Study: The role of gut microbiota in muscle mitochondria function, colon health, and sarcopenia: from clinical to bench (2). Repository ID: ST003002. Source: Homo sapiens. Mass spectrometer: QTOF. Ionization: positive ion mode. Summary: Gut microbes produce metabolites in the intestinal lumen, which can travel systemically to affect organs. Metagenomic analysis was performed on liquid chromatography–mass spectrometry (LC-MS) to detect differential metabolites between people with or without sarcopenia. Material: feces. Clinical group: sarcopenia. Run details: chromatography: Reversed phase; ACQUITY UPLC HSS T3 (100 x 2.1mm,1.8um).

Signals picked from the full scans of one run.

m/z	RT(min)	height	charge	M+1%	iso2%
494.343	6.58	3.0e2	-	-	-
472.339	6.59	6.5e2	-	-	-
486.258	6.60	4.2e2	-	-	-
484.243	6.60	3.5e2	-	-	-
448.222	6.61	7.0e2	-	-	-
211.169	6.62	7.1e2	-	-	-
193.159	6.62	9.6e2	-	-	-
95.085	6.62	8.1e2	-	-	-
353.230	6.62	4.9e2	-	-	-
81.070	6.62	4.5e2	-	-	-
360.237	6.62	3.6e2	-	-	-
229.140	6.62	3.4e2	-	-	-
175.148	6.63	7.0e2	-	-	-
266.152	6.63	5.1e2	-	-	-
109.101	6.63	5.0e2	-	-	-
80.948	6.63	3.1e2	-	-	-
279.093	6.64	5.0e2	-	-	-
187.064	6.64	3.4e2	-	-	-
223.169	6.66	5.4e2	-	-	-
272.259	6.67	1.1e3	-	-	-
254.248	6.67	6.8e2	-	-	-
339.042	6.67	7.2e2	-	-	-
158.154	6.67	6.7e2	-	-	-
316.285	6.70	4.2e2	-	-	-
625.357	6.71	3.1e2	-	-	-
221.153	6.71	3.1e2	-	-	-
318.228	6.72	2.8e2	-	-	-
367.208	6.73	3.1e2	-	-	-
279.156	6.73	2.9e2	-	-	-
256.263	6.74	4.2e2	-	-	-
207.158	6.74	3.3e2	-	-	-
267.196	6.75	4.5e2	-	-	-
80.948	6.77	3.0e2	-	-	-
316.285	6.78	4.0e2	-	-	-
159.992	6.79	2.4e2	-	-	-
328.248	6.80	9.4e2	-	-	-
107.070	6.82	3.6e2	-	-	-
187.064	6.82	3.1e2	-	-	-
458.362	6.84	5.3e2	-	-	-
333.203	6.85	1.2e3	-	-	-
